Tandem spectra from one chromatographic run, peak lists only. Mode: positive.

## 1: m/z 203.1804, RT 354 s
81.071; 28.0 / 95.086; 56.3 / 105.071; 34.9 / 107.086; 28.6 / 109.102; 54.9 / 119.086; 34.5 / 133.102; 46.1 / 147.117; 68.3 / 161.133; 26.9 / 203.180; 100.0

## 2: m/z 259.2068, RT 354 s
105.071; 88.5 / 131.086; 42.1 / 143.086; 61.5 / 147.117; 81.4 / 161.133; 100.0 / 173.133; 57.3 / 185.133; 39.1 / 189.128; 46.5 / 199.149; 46.1 / 259.207; 45.7

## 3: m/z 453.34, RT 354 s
95.087; 99.6 / 107.087; 91.0 / 109.102; 89.2 / 119.087; 100.0 / 121.102; 97.6 / 133.102; 74.5 / 175.150; 71.9 / 189.165; 73.9 / 201.165; 75.1 / 453.341; 79.8

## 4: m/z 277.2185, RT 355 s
67.055; 26.8 / 69.071; 22.4 / 79.055; 39.9 / 81.071; 42.0 / 93.071; 100.0 / 95.086; 33.2 / 107.086; 60.5 / 121.102; 44.8 / 135.118; 42.6 / 149.133; 23.5

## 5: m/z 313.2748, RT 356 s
57.034; 30.7 / 57.071; 100.0 / 67.055; 14.4 / 69.071; 17.5 / 71.086; 76.8 / 81.071; 21.8 / 83.086; 20.6 / 85.102; 45.9 / 95.086; 34.4 / 109.102; 17.0

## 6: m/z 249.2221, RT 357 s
55.055; 45.6 / 67.055; 73.6 / 69.071; 89.9 / 81.034; 100.0 / 81.071; 86.9 / 93.071; 39.2 / 95.050; 82.4 / 95.086; 47.3 / 151.112; 76.7 / 249.222; 44.7

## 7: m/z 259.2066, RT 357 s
81.071; 27.5 / 95.086; 29.3 / 105.071; 45.1 / 133.102; 30.1 / 147.117; 39.0 / 157.102; 29.0 / 161.133; 45.9 / 171.117; 31.0 / 241.196; 35.2 / 259.207; 100.0

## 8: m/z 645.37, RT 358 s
174.991; 39.8 / 181.053; 45.2 / 185.011; 29.7 / 189.006; 66.3 / 199.027; 59.6 / 295.085; 46.3 / 297.100; 31.5 / 309.101; 56.0 / 351.148; 100.0 / 369.158; 53.0

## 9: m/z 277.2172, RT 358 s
67.055; 83.5 / 69.071; 71.7 / 79.055; 73.2 / 81.034; 76.2 / 81.071; 95.8 / 93.071; 100.0 / 95.050; 70.4 / 107.086; 57.9 / 151.112; 44.2 / 277.217; 46.3

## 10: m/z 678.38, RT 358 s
347.096; 5.3 / 515.321; 100.0 / 516.325; 43.5 / 517.329; 5.5 / 678.378; 60.1

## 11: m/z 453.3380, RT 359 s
95.086; 67.6 / 107.086; 53.8 / 109.102; 50.9 / 119.086; 95.8 / 121.102; 53.4 / 133.102; 64.7 / 175.149; 44.1 / 187.149; 93.6 / 189.165; 57.3 / 201.164; 100.0

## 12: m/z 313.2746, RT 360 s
57.034; 28.1 / 57.071; 100.0 / 67.055; 13.9 / 69.071; 17.5 / 71.086; 72.2 / 81.071; 28.0 / 83.086; 22.8 / 85.102; 40.1 / 95.086; 37.2 / 109.102; 18.9

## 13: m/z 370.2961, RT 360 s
84.045; 62.7 / 86.061; 33.1 / 88.077; 45.5 / 98.061; 100.0 / 100.077; 22.8 / 116.071; 66.3 / 142.087; 17.1 / 304.265; 33.3 / 322.276; 32.8 / 352.286; 65.2

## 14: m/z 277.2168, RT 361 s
67.055; 56.9 / 69.071; 41.7 / 79.055; 51.4 / 81.071; 75.9 / 93.070; 100.0 / 95.050; 32.6 / 95.086; 44.0 / 107.086; 69.3 / 121.102; 33.1 / 277.217; 41.3

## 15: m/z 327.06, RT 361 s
79.055; 4.3 / 121.065; 4.3 / 143.026; 79.6 / 144.029; 5.0 / 156.034; 100.0 / 157.037; 7.0 / 171.021; 32.6 / 256.110; 19.1 / 257.117; 16.2 / 292.087; 17.6

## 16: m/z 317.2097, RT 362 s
60.045; 5.6 / 105.010; 2.8 / 317.210; 100.0

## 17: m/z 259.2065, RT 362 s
105.071; 85.6 / 131.086; 41.1 / 143.086; 57.7 / 147.118; 73.3 / 161.133; 100.0 / 173.133; 52.4 / 185.134; 46.0 / 199.149; 46.3 / 241.196; 45.9 / 259.207; 68.7

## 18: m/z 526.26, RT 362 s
311.093; 20.7 / 409.167; 100.0 / 410.170; 45.0 / 437.161; 13.7 / 481.261; 28.0 / 482.265; 18.2 / 489.230; 25.1 / 490.233; 20.9 / 507.240; 50.7 / 508.244; 38.5

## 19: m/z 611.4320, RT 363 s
317.211; 98.8 / 318.214; 13.3 / 335.208; 100.0 / 336.210; 20.0 / 351.187; 7.0 / 353.219; 28.0 / 354.223; 6.6

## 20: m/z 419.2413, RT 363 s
81.071; 3.3 / 95.086; 3.6 / 111.044; 3.2 / 137.060; 13.0 / 277.181; 3.2 / 317.173; 100.0 / 318.176; 15.6 / 335.184; 7.9

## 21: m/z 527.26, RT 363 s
311.092; 11.6 / 312.095; 15.1 / 409.165; 28.4 / 410.169; 100.0 / 411.172; 28.3 / 438.164; 13.1 / 482.263; 33.9 / 490.232; 40.1 / 508.242; 66.7 / 509.245; 25.2

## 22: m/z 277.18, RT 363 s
67.055; 38.5 / 69.071; 35.7 / 79.055; 51.2 / 81.071; 51.8 / 93.070; 100.0 / 95.086; 28.4 / 105.070; 25.5 / 107.086; 54.7 / 121.102; 26.6 / 135.117; 24.2

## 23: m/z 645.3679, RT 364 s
174.990; 26.7 / 181.052; 30.4 / 185.011; 23.8 / 189.006; 57.6 / 199.026; 53.0 / 201.042; 25.2 / 295.084; 34.5 / 309.100; 56.9 / 351.147; 100.0 / 369.159; 40.2

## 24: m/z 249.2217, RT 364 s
67.055; 66.9 / 69.071; 92.0 / 81.034; 78.0 / 81.071; 100.0 / 95.050; 84.0 / 95.086; 57.1 / 133.102; 46.0 / 137.060; 81.7 / 151.112; 77.3 / 249.222; 51.4

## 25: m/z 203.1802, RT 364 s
81.071; 29.0 / 95.086; 61.2 / 105.071; 25.6 / 107.086; 37.8 / 109.102; 46.1 / 119.086; 24.3 / 121.102; 24.4 / 133.102; 29.5 / 147.117; 61.2 / 203.180; 100.0

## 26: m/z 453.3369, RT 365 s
81.070; 60.3 / 95.086; 93.1 / 107.086; 100.0 / 109.102; 69.1 / 119.086; 88.1 / 121.101; 77.4 / 147.117; 60.5 / 159.117; 58.8 / 161.132; 81.1 / 189.164; 73.9

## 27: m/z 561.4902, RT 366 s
57.071; 23.2 / 67.055; 65.8 / 69.071; 39.1 / 81.071; 100.0 / 83.086; 40.2 / 95.086; 99.5 / 97.102; 28.7 / 109.102; 51.1 / 121.102; 22.3 / 123.117; 24.1

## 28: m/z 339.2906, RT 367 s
55.055; 48.9 / 57.034; 37.6 / 57.071; 46.0 / 67.055; 40.5 / 69.071; 100.0 / 81.071; 63.1 / 83.086; 79.2 / 95.086; 62.5 / 97.102; 56.4 / 121.102; 36.0

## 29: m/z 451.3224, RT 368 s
95.086; 79.8 / 109.102; 45.3 / 133.102; 46.8 / 175.149; 33.3 / 187.149; 29.6 / 215.144; 37.4 / 217.159; 28.2 / 405.317; 55.2 / 423.288; 33.8 / 451.323; 100.0

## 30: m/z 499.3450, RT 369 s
173.133; 8.0 / 236.149; 8.3 / 403.300; 9.5 / 421.310; 63.5 / 422.314; 16.6 / 439.321; 72.7 / 440.324; 20.6 / 481.331; 27.0 / 482.334; 7.7 / 499.342; 100.0

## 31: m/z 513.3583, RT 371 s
95.086; 58.4 / 107.086; 43.5 / 119.086; 52.8 / 121.102; 39.7 / 133.102; 40.8 / 135.117; 73.2 / 175.149; 80.9 / 189.164; 100.0 / 365.285; 40.6 / 513.359; 81.8

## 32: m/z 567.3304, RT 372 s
243.136; 43.5 / 244.140; 4.4 / 287.126; 7.2 / 288.134; 100.0 / 289.137; 11.0 / 567.328; 17.3

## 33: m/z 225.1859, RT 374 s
55.055; 18.6 / 57.071; 18.6 / 67.055; 44.4 / 69.071; 31.5 / 81.071; 85.6 / 83.086; 20.9 / 95.086; 100.0 / 97.102; 22.0 / 109.102; 67.9 / 123.117; 30.0

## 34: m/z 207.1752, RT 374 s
67.055; 39.6 / 69.071; 59.6 / 81.071; 64.3 / 83.086; 37.0 / 95.086; 87.9 / 109.102; 62.5 / 115.965; 55.1 / 133.102; 43.9 / 189.164; 85.3 / 207.175; 100.0

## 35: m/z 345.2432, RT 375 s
95.086; 100.0 / 105.070; 49.3 / 107.086; 59.5 / 109.102; 42.1 / 119.086; 53.6 / 121.102; 83.4 / 135.117; 52.8 / 149.096; 41.8 / 161.133; 84.8 / 187.148; 41.3

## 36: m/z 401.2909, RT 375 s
57.071; 100.0 / 67.055; 20.3 / 69.071; 21.6 / 71.086; 91.6 / 81.071; 41.2 / 83.086; 37.6 / 85.102; 60.4 / 95.086; 74.9 / 97.029; 86.2 / 109.102; 42.3

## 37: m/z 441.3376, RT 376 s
81.071; 18.2 / 95.086; 100.0 / 107.086; 17.8 / 109.102; 26.6 / 121.102; 22.6 / 135.117; 20.0 / 405.316; 20.0 / 423.327; 69.0 / 424.330; 18.5 / 441.338; 66.3

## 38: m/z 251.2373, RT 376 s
57.034; 36.5 / 57.071; 30.2 / 67.055; 36.5 / 69.071; 26.4 / 71.086; 30.2 / 81.070; 55.9 / 95.086; 100.0 / 109.102; 40.8 / 121.101; 16.1 / 169.159; 47.6

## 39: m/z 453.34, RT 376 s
81.070; 52.0 / 95.086; 100.0 / 107.086; 73.5 / 109.102; 90.1 / 119.086; 55.7 / 121.102; 60.8 / 133.101; 53.8 / 147.117; 51.5 / 159.117; 52.3 / 187.148; 54.5

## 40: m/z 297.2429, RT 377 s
57.071; 19.9 / 63.983; 11.2 / 67.055; 16.6 / 69.071; 9.6 / 71.086; 19.6 / 81.071; 25.7 / 95.086; 28.0 / 109.102; 16.3 / 169.159; 20.2 / 183.139; 100.0

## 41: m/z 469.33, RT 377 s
95.086; 100.0 / 107.086; 60.1 / 109.102; 60.5 / 119.086; 81.5 / 121.102; 64.4 / 175.148; 92.7 / 187.149; 81.0 / 189.164; 83.6 / 227.180; 80.9 / 409.275; 78.8

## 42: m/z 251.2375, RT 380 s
55.019; 40.7 / 57.071; 30.5 / 67.055; 40.1 / 69.071; 100.0 / 81.070; 59.3 / 83.086; 62.8 / 95.086; 86.9 / 109.102; 40.0 / 135.117; 30.1 / 153.127; 56.8

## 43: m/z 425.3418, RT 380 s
69.070; 42.3 / 81.070; 66.0 / 95.086; 100.0 / 107.086; 56.5 / 109.101; 80.2 / 121.101; 49.0 / 133.101; 53.7 / 135.117; 49.3 / 149.132; 38.6 / 163.148; 38.5

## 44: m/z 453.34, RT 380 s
95.086; 100.0 / 107.086; 30.0 / 109.102; 32.6 / 121.102; 31.8 / 133.102; 31.2 / 135.117; 29.8 / 175.149; 32.6 / 189.164; 31.7 / 435.328; 33.8 / 453.342; 27.7

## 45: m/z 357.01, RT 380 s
95.086; 0.6 / 312.998; 0.8 / 313.993; 3.9 / 320.046; 1.1 / 322.043; 1.0 / 324.986; 0.7 / 340.995; 1.2 / 341.988; 10.4 / 342.992; 1.2 / 357.012; 100.0

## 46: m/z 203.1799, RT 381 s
95.086; 53.1 / 105.070; 18.6 / 107.086; 31.2 / 109.102; 28.4 / 119.086; 19.5 / 121.102; 25.9 / 133.101; 32.4 / 147.117; 51.3 / 161.133; 20.3 / 203.180; 100.0

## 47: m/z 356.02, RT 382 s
302.035; 2.5 / 311.996; 12.3 / 312.999; 3.4 / 313.992; 10.7 / 320.045; 8.9 / 322.041; 2.7 / 339.991; 24.5 / 340.994; 7.4 / 341.988; 24.6 / 356.017; 100.0

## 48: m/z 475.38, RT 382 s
57.071; 3.2 / 58.066; 9.7 / 60.082; 4.5 / 144.102; 12.2 / 236.150; 100.0 / 237.153; 17.9 / 456.369; 7.7 / 457.373; 4.3 / 475.383; 5.9

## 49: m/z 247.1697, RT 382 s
95.086; 20.5 / 107.086; 25.2 / 119.086; 41.7 / 131.086; 16.1 / 133.101; 61.6 / 145.101; 32.9 / 159.117; 39.6 / 173.133; 19.8 / 177.091; 49.5 / 201.164; 100.0

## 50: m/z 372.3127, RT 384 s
84.045; 62.0 / 86.061; 24.8 / 88.076; 28.8 / 95.086; 13.7 / 98.061; 100.0 / 116.071; 50.6 / 306.280; 67.6 / 324.290; 56.0 / 354.301; 82.6 / 355.304; 19.4

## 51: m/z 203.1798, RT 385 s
81.071; 20.1 / 95.086; 42.8 / 105.071; 30.9 / 107.086; 21.8 / 109.102; 29.9 / 119.086; 50.0 / 133.102; 63.2 / 147.117; 83.7 / 161.133; 43.0 / 203.180; 100.0

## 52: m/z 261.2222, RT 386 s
67.055; 67.0 / 81.071; 88.7 / 93.070; 72.6 / 95.086; 89.4 / 107.086; 65.7 / 109.102; 59.3 / 121.102; 89.1 / 135.117; 72.6 / 243.211; 97.9 / 261.222; 100.0

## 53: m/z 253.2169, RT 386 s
57.071; 57.3 / 67.055; 35.8 / 69.071; 45.5 / 71.050; 84.3 / 71.086; 37.5 / 81.071; 54.0 / 83.086; 34.8 / 95.086; 77.4 / 109.102; 42.9 / 225.222; 100.0

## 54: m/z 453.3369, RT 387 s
95.086; 71.5 / 107.086; 46.3 / 109.102; 44.6 / 119.086; 52.4 / 121.102; 57.3 / 145.101; 48.2 / 175.148; 52.1 / 187.148; 100.0 / 189.164; 52.3 / 201.164; 59.4

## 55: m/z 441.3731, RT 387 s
81.070; 56.4 / 95.086; 100.0 / 107.086; 72.0 / 109.101; 87.7 / 119.086; 51.2 / 121.101; 70.7 / 135.117; 57.3 / 147.117; 47.7 / 187.148; 63.7 / 189.164; 68.6

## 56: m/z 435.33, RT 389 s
95.086; 35.6 / 119.086; 35.8 / 121.102; 34.0 / 133.102; 32.2 / 145.102; 45.9 / 159.117; 48.0 / 175.148; 36.3 / 189.164; 69.4 / 201.164; 100.0 / 435.327; 78.5

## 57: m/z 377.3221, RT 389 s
57.071; 17.3 / 69.071; 100.0 / 81.071; 22.0 / 83.086; 24.0 / 95.086; 11.0 / 109.102; 9.6 / 157.102; 36.4 / 159.117; 26.1 / 252.187; 9.8 / 377.322; 16.4

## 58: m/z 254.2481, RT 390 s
57.071; 52.8 / 69.071; 77.1 / 71.086; 29.2 / 81.070; 33.8 / 83.086; 100.0 / 95.086; 33.9 / 97.102; 73.9 / 100.076; 28.4 / 121.102; 28.2 / 135.117; 32.6

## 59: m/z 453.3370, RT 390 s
95.086; 94.8 / 107.086; 70.6 / 109.102; 70.8 / 119.086; 82.6 / 121.101; 68.9 / 133.102; 63.1 / 175.149; 81.9 / 187.148; 99.1 / 189.164; 100.0 / 201.164; 91.0

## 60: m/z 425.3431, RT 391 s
81.071; 49.0 / 95.086; 100.0 / 105.071; 55.3 / 107.086; 56.3 / 109.102; 73.8 / 119.086; 66.5 / 121.102; 49.1 / 133.102; 43.9 / 135.117; 45.8 / 189.164; 69.9

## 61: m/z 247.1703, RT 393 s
95.086; 22.4 / 107.086; 23.9 / 119.086; 35.6 / 131.086; 16.4 / 133.102; 59.2 / 145.102; 29.1 / 159.117; 35.9 / 173.133; 17.4 / 177.092; 41.4 / 201.165; 100.0

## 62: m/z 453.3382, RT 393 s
95.086; 100.0 / 107.086; 59.3 / 109.102; 68.7 / 119.086; 66.9 / 121.102; 66.3 / 135.117; 59.3 / 175.149; 86.8 / 189.164; 70.3 / 217.159; 64.3 / 407.332; 62.3

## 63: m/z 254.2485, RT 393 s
55.055; 30.3 / 57.071; 63.7 / 69.071; 97.7 / 71.086; 40.5 / 81.071; 42.5 / 83.086; 100.0 / 95.086; 40.8 / 97.102; 73.5 / 121.102; 28.8 / 135.117; 38.9

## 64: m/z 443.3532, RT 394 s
69.071; 53.1 / 81.071; 100.0 / 95.086; 92.9 / 107.086; 57.3 / 109.102; 97.5 / 121.102; 53.2 / 123.117; 38.4 / 135.117; 55.4 / 137.133; 38.3 / 147.117; 34.7

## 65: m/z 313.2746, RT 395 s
57.035; 29.3 / 57.071; 100.0 / 67.055; 13.2 / 69.071; 17.1 / 71.087; 69.4 / 81.071; 23.9 / 83.087; 19.5 / 85.102; 41.7 / 95.087; 34.9 / 109.102; 16.5

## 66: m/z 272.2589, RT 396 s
55.055; 38.9 / 57.071; 52.4 / 69.071; 100.0 / 71.086; 32.8 / 81.071; 21.9 / 83.086; 96.0 / 95.086; 23.9 / 97.102; 68.3 / 111.117; 19.3 / 121.102; 17.6

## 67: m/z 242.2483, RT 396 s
57.071; 8.7 / 69.071; 2.0 / 71.086; 4.3 / 74.061; 3.6 / 83.086; 1.7 / 85.102; 1.7 / 88.076; 15.9 / 102.092; 9.6 / 116.108; 4.0 / 242.248; 100.0

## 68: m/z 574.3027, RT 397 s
137.060; 3.4 / 163.076; 5.1 / 175.076; 4.0 / 217.123; 7.2 / 235.133; 20.7 / 245.118; 3.3 / 263.128; 100.0 / 264.132; 10.5

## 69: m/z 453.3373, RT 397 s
95.086; 33.2 / 107.086; 19.8 / 121.102; 22.1 / 149.133; 23.3 / 175.149; 20.0 / 189.164; 33.3 / 217.159; 27.7 / 407.332; 41.6 / 435.327; 24.6 / 453.338; 100.0

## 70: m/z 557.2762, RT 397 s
89.060; 4.0 / 137.060; 4.9 / 163.076; 8.3 / 175.076; 5.4 / 179.070; 3.2 / 217.123; 9.9 / 235.133; 25.0 / 245.118; 3.7 / 263.128; 100.0 / 264.132; 11.9

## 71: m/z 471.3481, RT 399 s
95.086; 19.2 / 187.148; 28.0 / 189.164; 18.2 / 201.164; 44.7 / 205.159; 51.3 / 329.248; 27.8 / 355.264; 20.6 / 407.332; 22.9 / 425.343; 100.0 / 426.346; 27.5

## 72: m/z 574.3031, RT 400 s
64.055; 9.8 / 163.076; 5.1 / 217.123; 6.0 / 235.134; 19.8 / 245.118; 3.1 / 263.129; 100.0 / 264.132; 10.4

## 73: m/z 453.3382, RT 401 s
95.087; 89.5 / 107.087; 61.2 / 109.102; 60.7 / 119.087; 68.2 / 121.102; 60.8 / 133.102; 60.3 / 175.150; 83.7 / 189.165; 100.0 / 217.160; 64.2 / 453.341; 89.8

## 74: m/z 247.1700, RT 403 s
95.086; 12.1 / 107.086; 18.5 / 119.086; 25.7 / 133.102; 41.1 / 145.102; 21.4 / 159.117; 25.4 / 173.133; 12.4 / 177.091; 28.0 / 201.164; 100.0 / 202.168; 14.1

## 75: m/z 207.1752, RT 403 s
95.086; 19.4 / 107.086; 30.4 / 115.965; 18.2 / 119.086; 22.6 / 133.102; 38.0 / 135.117; 100.0 / 147.117; 23.9 / 151.112; 12.7 / 189.165; 70.7 / 207.175; 35.8

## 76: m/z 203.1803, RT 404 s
95.086; 32.5 / 105.071; 23.4 / 107.086; 15.3 / 109.102; 25.6 / 119.086; 52.4 / 121.102; 13.9 / 133.102; 79.0 / 147.117; 85.3 / 161.133; 48.0 / 203.180; 100.0

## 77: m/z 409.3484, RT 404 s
95.086; 100.0 / 107.086; 70.6 / 109.102; 65.8 / 121.102; 59.5 / 135.117; 58.4 / 147.117; 52.5 / 149.133; 73.8 / 163.149; 90.6 / 187.149; 74.4 / 189.165; 52.4

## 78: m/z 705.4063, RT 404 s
347.095; 5.3 / 543.353; 85.3 / 544.356; 18.6 / 705.406; 100.0

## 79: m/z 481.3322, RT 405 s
83.050; 7.9 / 95.086; 10.9 / 119.086; 8.7 / 173.133; 10.7 / 175.149; 10.9 / 189.164; 10.1 / 403.300; 9.3 / 421.312; 64.6 / 422.315; 17.4 / 481.333; 100.0

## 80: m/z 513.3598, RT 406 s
95.086; 59.3 / 119.086; 46.5 / 121.102; 45.3 / 135.117; 51.8 / 161.133; 43.8 / 175.149; 71.0 / 189.164; 100.0 / 203.144; 44.8 / 217.160; 39.8 / 513.360; 56.2

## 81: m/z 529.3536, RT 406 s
95.086; 100.0 / 119.086; 28.2 / 135.117; 19.7 / 139.076; 25.2 / 147.080; 32.3 / 147.117; 21.8 / 175.148; 37.6 / 189.164; 75.5 / 413.270; 19.3 / 483.348; 25.6

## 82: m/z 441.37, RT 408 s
69.071; 20.1 / 81.070; 66.1 / 95.086; 100.0 / 96.089; 31.2 / 107.086; 19.2 / 109.102; 50.0 / 121.101; 20.9 / 123.117; 39.7 / 137.133; 71.9 / 138.136; 39.1

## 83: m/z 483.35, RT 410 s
95.087; 23.0 / 119.087; 23.1 / 135.118; 23.0 / 175.149; 36.5 / 189.165; 31.2 / 269.192; 28.9 / 405.318; 22.8 / 423.329; 100.0 / 424.332; 22.0 / 483.356; 35.2

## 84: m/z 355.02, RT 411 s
69.035; 1.3 / 99.045; 1.2 / 267.000; 1.1 / 339.993; 37.7 / 340.997; 4.5 / 355.017; 100.0

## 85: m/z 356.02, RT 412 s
266.999; 3.4 / 268.996; 3.4 / 313.994; 3.0 / 339.992; 87.8 / 340.996; 35.3 / 341.989; 100.0 / 356.019; 94.5

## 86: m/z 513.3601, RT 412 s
95.086; 33.8 / 107.086; 25.4 / 119.086; 27.3 / 121.102; 24.2 / 135.117; 27.8 / 163.149; 26.8 / 175.149; 30.4 / 187.149; 34.3 / 189.165; 99.9 / 205.160; 100.0

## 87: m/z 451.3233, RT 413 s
95.086; 89.5 / 107.086; 67.7 / 119.086; 91.1 / 121.102; 70.6 / 133.102; 81.7 / 145.102; 66.7 / 175.149; 94.2 / 187.149; 71.2 / 189.164; 100.0 / 201.165; 91.3

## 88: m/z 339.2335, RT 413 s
81.071; 100.0 / 95.086; 24.8 / 105.071; 38.8 / 131.086; 23.4 / 145.102; 32.8 / 175.149; 34.9 / 197.133; 36.4 / 279.212; 22.2 / 293.227; 29.3 / 339.233; 25.9

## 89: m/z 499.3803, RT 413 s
95.086; 100.0 / 107.086; 52.3 / 109.102; 58.1 / 121.102; 61.9 / 135.117; 68.2 / 175.149; 64.8 / 189.165; 79.6 / 203.180; 62.1 / 481.370; 52.1 / 499.381; 91.7

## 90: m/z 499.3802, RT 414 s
95.086; 100.0 / 107.086; 55.7 / 109.102; 61.0 / 119.086; 54.8 / 121.102; 62.9 / 133.102; 47.1 / 135.117; 70.1 / 175.149; 60.8 / 189.164; 66.3 / 203.180; 50.2

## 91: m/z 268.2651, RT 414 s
55.055; 34.0 / 57.071; 64.8 / 69.071; 99.0 / 71.087; 44.6 / 81.071; 50.0 / 83.086; 100.0 / 95.086; 47.1 / 97.102; 87.4 / 111.118; 36.6 / 135.118; 37.3

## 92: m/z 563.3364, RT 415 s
503.315; 100.0 / 504.318; 22.8 / 563.336; 13.5

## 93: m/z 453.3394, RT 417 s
95.087; 29.6 / 107.087; 20.5 / 109.102; 17.8 / 119.086; 50.2 / 121.102; 23.6 / 135.118; 29.3 / 175.149; 70.1 / 189.165; 100.0 / 191.181; 35.3 / 217.160; 17.4

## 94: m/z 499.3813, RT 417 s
95.087; 90.3 / 107.087; 58.7 / 109.102; 60.7 / 121.102; 66.6 / 135.118; 67.6 / 175.149; 80.7 / 177.165; 63.9 / 189.165; 84.1 / 203.181; 89.4 / 499.381; 100.0

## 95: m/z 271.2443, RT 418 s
81.071; 41.9 / 95.087; 50.4 / 105.071; 40.3 / 109.102; 52.3 / 147.118; 35.1 / 149.134; 36.2 / 161.134; 47.3 / 175.150; 46.8 / 215.181; 38.3 / 271.244; 100.0

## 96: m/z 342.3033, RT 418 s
57.071; 8.8 / 71.086; 6.0 / 81.071; 3.6 / 85.102; 4.0 / 86.061; 100.0 / 87.045; 13.5 / 95.086; 5.8 / 104.071; 25.3 / 109.102; 4.1

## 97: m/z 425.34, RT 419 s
69.071; 10.4 / 81.071; 10.0 / 95.086; 16.2 / 109.102; 11.5 / 121.102; 10.0 / 177.165; 10.5 / 203.144; 18.2 / 205.160; 26.8 / 407.333; 12.5 / 425.344; 100.0

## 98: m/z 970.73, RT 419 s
175.149; 9.1 / 189.165; 36.7 / 190.168; 6.4 / 217.160; 6.4 / 235.170; 15.2 / 249.186; 6.9 / 425.343; 100.0 / 426.347; 43.8 / 485.365; 76.0 / 486.368; 36.8

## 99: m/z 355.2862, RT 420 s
63.962; 32.5 / 67.055; 52.9 / 69.071; 46.5 / 81.071; 100.0 / 83.086; 39.0 / 95.086; 92.0 / 107.086; 32.8 / 109.102; 68.9 / 121.102; 49.2 / 355.283; 33.9

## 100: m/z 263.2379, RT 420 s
67.055; 68.6 / 69.071; 23.4 / 81.071; 100.0 / 93.071; 24.1 / 95.086; 99.4 / 109.102; 61.3 / 121.102; 22.7 / 123.117; 24.3 / 133.102; 21.9 / 245.227; 22.1

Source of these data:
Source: Euphorbiaceae
Mass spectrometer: Q-Exactive Plus
Preparation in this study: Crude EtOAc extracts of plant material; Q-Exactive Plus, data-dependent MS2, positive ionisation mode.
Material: plant crude extract
Setting: New Caledonia
Extract: ethyl acetate
Method: Q-Exactive Plus, ddMS2, positive mode
Project: New Caledonian Euphorbiaceae part1
Tags: euphorbiaceae, new-caledonia
